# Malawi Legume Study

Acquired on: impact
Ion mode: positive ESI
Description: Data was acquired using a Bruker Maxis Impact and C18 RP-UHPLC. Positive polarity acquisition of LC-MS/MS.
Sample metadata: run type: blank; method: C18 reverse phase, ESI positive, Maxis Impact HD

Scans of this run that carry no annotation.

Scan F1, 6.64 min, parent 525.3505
117.091 36
173.019 25
184.042 24
184.075 29
215.142 29
339.286 27
341.305 100
342.331 21
421.276 40
509.408 51

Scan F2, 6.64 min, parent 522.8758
90.979 38
184.069 61
186.124 61
203.046 30
215.151 45
241.049 30
244.163 40
273.191 41
341.303 100
520.319 30

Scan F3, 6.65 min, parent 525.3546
85.103 9
89.058 20
117.093 29
133.087 14
184.075 12
341.309 40
421.266 15
487.331 9
509.405 26
525.352 100

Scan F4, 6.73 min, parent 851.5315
88.046 6
196.020 6
203.138 6
460.490 9
518.842 6
662.385 6
699.915 6
807.548 10
847.582 16
851.537 100

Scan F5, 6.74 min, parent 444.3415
98.103 9
168.046 10
233.126 9
253.129 9
304.926 8
315.193 14
329.170 12
407.228 8
411.104 10
444.337 100

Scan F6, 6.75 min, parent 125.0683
82.073 89
84.044 100
85.038 85

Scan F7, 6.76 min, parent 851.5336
89.051 6
152.950 4
307.127 4
436.319 4
474.120 4
586.311 4
719.893 5
806.532 4
848.653 5
851.535 100

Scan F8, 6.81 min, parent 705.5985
156.005 12
184.071 100
185.080 13
186.075 12
280.301 11
566.521 11
566.561 11
644.048 14
703.580 27
705.599 16

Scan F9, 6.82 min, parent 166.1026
81.042 8
98.071 6
124.087 100
125.079 13
125.989 8
143.997 6
148.094 9
149.069 5

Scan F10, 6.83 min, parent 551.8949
82.033 62
186.124 100
244.168 64
269.887 68
273.183 72
313.287 62
322.196 66
339.073 64
438.813 64
549.423 62

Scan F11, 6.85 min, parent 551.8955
97.103 36
117.086 34
215.145 38
233.177 33
244.168 40
273.194 35
338.096 33
389.263 35
535.996 59
543.388 100

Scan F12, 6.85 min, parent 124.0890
83.051 2
107.061 2
124.087 100

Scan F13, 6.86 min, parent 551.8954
82.944 45
117.088 100
157.101 75
233.099 62
247.097 49
262.171 55
270.093 53
289.140 45
485.380 65
541.420 62

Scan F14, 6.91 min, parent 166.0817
84.957 5
107.059 7
108.004 5
123.039 9
124.086 100
125.085 24
125.987 21
139.095 6
142.978 6
149.047 5

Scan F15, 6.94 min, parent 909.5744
228.004 7
395.281 7
516.182 7
573.859 6
601.881 7
863.566 12
891.251 7
905.619 10
906.621 6
909.577 100

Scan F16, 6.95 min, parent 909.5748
87.042 15
241.110 6
289.123 6
466.916 5
863.581 7
864.562 7
905.635 6
906.629 15
907.799 6
909.576 100

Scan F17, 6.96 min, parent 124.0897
83.059 3
84.042 3
108.067 2
110.043 2
124.087 100

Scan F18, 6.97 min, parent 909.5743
259.917 5
337.111 8
346.110 6
388.112 5
626.016 5
863.574 8
864.579 7
905.627 14
906.640 7
909.583 100

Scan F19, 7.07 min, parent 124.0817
83.060 100
84.047 33

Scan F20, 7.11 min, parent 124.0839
83.063 1
90.087 2
108.061 2
109.943 2
124.087 100

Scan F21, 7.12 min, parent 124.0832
83.060 7
84.044 1
122.091 1
124.087 100

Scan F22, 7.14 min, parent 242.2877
90.973 7
98.989 11
200.087 11
223.166 5
242.286 100

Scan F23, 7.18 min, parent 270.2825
135.005 4
200.165 4
229.071 4
230.145 9
231.150 6
251.207 3
252.132 4
270.280 100

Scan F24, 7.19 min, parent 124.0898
83.059 2
84.042 1
84.067 2
124.086 100

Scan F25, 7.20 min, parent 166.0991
81.042 9
84.957 8
102.970 7
124.086 72
125.068 15
125.092 9
126.094 6
148.087 11
149.080 8
166.100 100

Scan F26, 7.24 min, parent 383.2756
80.951 9
95.084 6
111.041 7
128.043 11
184.072 7
245.079 5
257.205 10
380.845 5
383.276 100

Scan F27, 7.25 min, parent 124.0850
83.059 1
84.047 1
107.058 1
108.051 1
122.037 1
124.086 100

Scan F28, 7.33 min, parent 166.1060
83.059 4
107.039 5
107.880 8
116.964 5
122.078 4
123.101 7
124.088 100
144.001 7
149.097 4

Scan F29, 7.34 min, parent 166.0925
83.048 5
84.044 4
84.959 9
107.059 5
124.050 3
124.087 100
125.084 9

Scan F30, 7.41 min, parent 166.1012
83.060 8
107.056 3
109.001 4
122.075 2
124.087 62
125.070 5
143.995 2
148.125 3
149.085 4
166.099 100

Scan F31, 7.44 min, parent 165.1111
84.040 5
123.092 4
124.088 100
125.072 6
125.091 8
135.076 5
148.086 7
149.066 5
165.108 34

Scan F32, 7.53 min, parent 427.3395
140.068 7
181.087 8
185.066 7
191.081 6
242.848 7
251.150 7
339.320 8
425.208 8
425.318 7
427.339 100

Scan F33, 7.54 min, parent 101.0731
83.086 7
101.071 100

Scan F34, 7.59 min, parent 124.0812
83.054 100

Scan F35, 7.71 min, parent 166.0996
84.042 4
85.039 6
124.087 94
125.077 5
137.069 4
147.093 5
148.088 4
149.088 4
151.008 4
166.098 100

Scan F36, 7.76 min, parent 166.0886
80.949 3
84.044 2
107.063 4
108.006 3
115.966 2
124.087 100
125.071 9
148.091 6

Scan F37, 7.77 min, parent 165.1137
80.944 8
83.058 10
107.058 14
124.087 100
125.090 8
126.078 10
140.971 9
148.088 43
149.082 9
162.011 12

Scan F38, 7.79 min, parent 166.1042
82.026 6
83.060 10
84.029 6
84.043 12
109.054 8
123.089 7
124.087 100
125.078 6
148.086 9
151.007 8

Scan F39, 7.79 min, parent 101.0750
89.005 100
97.028 100
98.018 100

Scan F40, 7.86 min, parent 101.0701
83.086 8
98.985 7
101.070 100

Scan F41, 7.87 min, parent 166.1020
80.946 2
107.088 2
120.082 5
124.087 91
125.073 8
148.086 2
149.100 3
150.999 2
166.099 100

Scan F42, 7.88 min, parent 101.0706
98.007 8
101.071 100

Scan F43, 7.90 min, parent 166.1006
83.063 3
107.059 4
108.003 3
121.079 3
124.088 89
125.087 9
148.087 8
151.068 2
152.006 3
166.098 100

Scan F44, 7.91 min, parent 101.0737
83.084 12
85.036 4
101.071 100

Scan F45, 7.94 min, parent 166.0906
80.950 5
81.042 3
84.044 4
107.063 4
123.091 3
124.086 100
125.076 11
137.107 5
148.086 11
149.086 6

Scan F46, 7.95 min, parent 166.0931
81.041 4
84.045 7
107.055 3
123.083 5
124.087 100
125.084 16
135.118 3
148.087 16
149.081 6

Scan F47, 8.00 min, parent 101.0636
83.088 100

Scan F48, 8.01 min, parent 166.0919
84.054 5
108.067 3
124.056 4
124.088 100
125.053 3
125.079 6
142.977 5
148.088 3
150.093 5

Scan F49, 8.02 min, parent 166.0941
84.044 9
84.959 3
94.039 4
109.048 4
123.063 4
124.088 100
125.071 11
125.089 15
126.063 5
148.073 4

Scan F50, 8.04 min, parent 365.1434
82.943 7
135.115 7
151.078 7
162.971 8
176.077 6
184.895 15
252.885 7
304.965 7
363.164 7
365.140 100

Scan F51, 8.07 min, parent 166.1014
107.062 5
124.087 95
125.054 5
125.074 9
125.091 7
148.094 7
149.105 3
150.069 6
151.014 6
166.099 100

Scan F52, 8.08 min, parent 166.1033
80.947 3
84.046 2
93.072 2
124.050 2
124.087 80
125.086 9
148.086 5
149.083 2
151.012 2
166.100 100

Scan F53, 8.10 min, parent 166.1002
81.039 4
83.060 4
84.042 4
108.002 3
124.087 96
125.076 10
126.056 3
148.089 17
150.066 3
166.099 100

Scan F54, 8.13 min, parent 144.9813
85.038 11
86.062 6
104.046 16
121.942 4
121.966 100
131.965 5
144.982 24

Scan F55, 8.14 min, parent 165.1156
83.058 7
107.058 8
121.074 5
124.087 100
125.071 3
125.084 5
148.086 15
149.082 4
149.100 5
165.114 34

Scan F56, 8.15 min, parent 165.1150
81.041 6
82.066 9
107.062 8
120.012 11
123.065 8
123.098 14
124.087 93
125.080 33
150.076 10
165.114 100

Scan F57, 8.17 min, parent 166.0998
81.058 2
123.089 3
124.087 84
125.076 10
125.094 9
135.028 2
148.082 9
151.006 3
166.099 100

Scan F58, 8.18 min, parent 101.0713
80.012 8
101.071 100

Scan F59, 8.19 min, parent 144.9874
85.038 9
103.047 4
103.955 5
104.046 15
121.966 100
123.965 10
124.004 3
131.964 6
144.984 15

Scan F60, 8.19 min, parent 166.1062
83.063 4
84.042 3
122.079 3
124.087 100
125.071 15
125.091 7
147.068 4
148.027 4
148.090 13

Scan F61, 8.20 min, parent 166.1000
81.043 4
91.057 3
124.055 4
124.087 70
125.081 8
126.063 3
148.078 7
150.083 3
150.111 3
166.100 100

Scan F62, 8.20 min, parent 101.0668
83.084 8
98.011 4
101.070 100

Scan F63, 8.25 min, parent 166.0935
83.061 8
84.045 4
84.067 3
84.953 4
124.088 100
125.081 15
126.067 4
148.089 10
149.074 5
150.066 7

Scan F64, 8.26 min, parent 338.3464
78.967 8
111.116 10
142.123 16
146.082 9
169.036 14
184.172 8
207.215 8
242.817 10
263.237 8
338.351 100

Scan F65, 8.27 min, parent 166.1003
81.046 3
84.040 3
85.041 3
121.071 3
124.087 70
125.094 3
148.090 11
149.067 5
151.099 3
166.100 100

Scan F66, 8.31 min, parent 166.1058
81.046 4
84.058 5
123.052 5
123.995 4
124.088 100
125.073 15
125.088 10
126.069 4
148.088 6
149.074 8

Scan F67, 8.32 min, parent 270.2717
85.098 21
147.020 13
149.074 21
172.092 19
187.110 15
210.132 12
214.096 18
230.147 100
231.131 29

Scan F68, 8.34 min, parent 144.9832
85.039 24
86.036 3
104.044 5
121.967 100
131.964 12
144.982 29

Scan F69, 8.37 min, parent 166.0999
81.042 2
84.044 2
107.057 3
124.087 77
125.078 5
147.056 2
148.090 11
149.082 5
151.057 3
166.099 100

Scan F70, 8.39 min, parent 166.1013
103.078 3
107.062 5
124.024 4
124.087 100
125.048 3
125.077 5
137.109 3
148.081 5
149.077 4
166.100 77

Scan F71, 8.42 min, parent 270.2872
127.076 47
134.044 45
148.088 49
189.120 37
223.100 49
230.143 100
252.204 43
254.156 37
254.259 71
255.128 59

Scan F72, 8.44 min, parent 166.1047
81.043 5
107.057 4
120.971 3
122.065 4
124.088 100
125.065 3
125.086 10
148.086 10
149.083 4
151.014 3

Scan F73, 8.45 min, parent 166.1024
80.947 2
84.045 2
108.066 2
108.092 2
124.059 2
124.088 60
125.084 6
125.996 2
148.090 5
166.100 100

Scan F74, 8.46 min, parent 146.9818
104.043 5
122.971 5
123.966 100
146.983 58

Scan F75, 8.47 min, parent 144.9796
85.040 11
104.044 5
121.968 100
123.938 4
127.099 3
131.965 4
144.983 24

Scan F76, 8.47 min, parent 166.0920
81.041 9
84.045 12
84.065 5
90.963 6
102.057 5
108.047 3
124.088 100
125.088 17
148.088 12
149.070 6

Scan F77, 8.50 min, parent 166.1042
83.059 5
84.043 4
107.060 5
108.999 4
124.086 100
125.076 11
126.064 3
148.084 3
149.080 7
150.065 5

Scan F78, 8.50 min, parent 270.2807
85.065 10
147.014 5
148.084 8
163.148 5
168.037 5
190.183 5
211.041 5
211.114 6
230.141 9
270.280 100

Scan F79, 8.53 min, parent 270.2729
80.945 40
101.064 44
132.984 39
147.092 46
150.020 47
151.113 37
229.115 58
230.085 63
230.141 100
231.145 70

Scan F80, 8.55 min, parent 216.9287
80.947 100
83.080 61
90.976 100
148.014 58
149.078 58
201.063 45

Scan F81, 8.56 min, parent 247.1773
124.057 5
124.087 100
125.089 10
148.085 5
153.962 6
188.102 4
199.988 5
205.111 8
207.080 4
231.120 5

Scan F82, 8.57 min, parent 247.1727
107.060 9
107.966 6
123.981 4
124.087 100
125.090 15
165.113 15
166.117 4
201.079 4
202.108 5
206.136 4

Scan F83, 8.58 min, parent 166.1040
84.041 4
96.049 3
107.065 7
123.084 3
124.057 4
124.087 100
125.074 10
125.093 3
148.084 5
149.071 5

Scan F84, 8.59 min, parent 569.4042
184.889 100
186.128 46
226.951 46
262.930 32
282.278 30
310.317 38
355.881 28
424.732 38
566.577 42
567.582 38

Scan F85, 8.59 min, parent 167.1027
84.044 9
109.074 12
124.087 100
125.069 24
125.087 21
126.072 7
149.070 5
149.090 7
150.065 6
167.099 35

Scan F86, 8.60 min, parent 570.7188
186.122 10
200.950 9
233.176 8
285.830 10
295.891 8
346.803 9
538.157 8
568.364 8
568.590 9
570.719 100

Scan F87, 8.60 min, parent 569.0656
157.102 95
169.033 84
184.889 82
234.040 95
244.164 92
267.062 79
317.877 89
346.791 100
549.216 76
551.681 95

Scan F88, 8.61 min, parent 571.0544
81.030 9
117.093 9
175.136 10
186.126 8
200.957 7
247.838 8
300.288 7
568.380 7
569.439 8
571.057 100

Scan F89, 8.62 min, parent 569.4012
117.089 65
154.098 44
233.173 49
244.164 56
247.830 33
249.858 43
284.813 100
286.860 45
351.859 45
371.244 37

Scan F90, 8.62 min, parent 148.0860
104.043 5
105.031 5
123.963 44
124.965 6
133.936 5
133.960 5
148.088 100

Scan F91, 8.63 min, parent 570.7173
81.029 5
117.091 16
118.096 6
175.127 7
186.125 9
215.147 4
228.824 5
244.167 5
306.224 5
570.720 100

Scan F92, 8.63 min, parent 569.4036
81.029 57
117.090 62
175.129 100
184.897 38
186.128 56
215.139 40
244.164 58
302.211 51
545.373 51
569.409 43

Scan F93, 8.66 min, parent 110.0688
88.005 5
96.999 7
97.011 7
97.968 5
100.011 8
106.017 7
110.070 100

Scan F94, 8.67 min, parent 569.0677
81.030 91
117.090 100
186.128 71
226.952 30
244.168 57
273.190 47
281.291 33
282.278 39
310.313 30
566.587 29

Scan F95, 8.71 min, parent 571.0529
117.090 6
158.085 5
215.143 7
247.839 7
273.186 6
346.789 6
360.262 7
380.227 6
533.497 6
571.054 100

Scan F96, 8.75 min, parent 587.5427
80.946 19
175.138 15
184.889 17
186.131 21
233.175 16
248.851 21
420.798 17
534.669 16
546.389 15
587.551 100

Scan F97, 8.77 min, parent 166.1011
83.059 8
107.059 3
109.045 3
120.058 3
124.087 88
125.072 5
148.073 4
148.088 10
150.068 4
166.098 100

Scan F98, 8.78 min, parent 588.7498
81.028 46
117.090 100
169.132 38
175.138 47
186.123 82
215.144 81
244.137 41
244.166 46
247.830 38
273.183 61

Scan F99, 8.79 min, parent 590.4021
81.030 7
117.092 14
175.134 8
186.122 8
215.144 9
244.169 10
313.199 7
587.550 68
588.556 36
590.400 100

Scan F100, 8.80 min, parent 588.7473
81.030 64
117.090 100
175.134 40
186.124 77
215.151 52
233.178 42
244.163 71
247.830 37
310.312 46
586.234 36
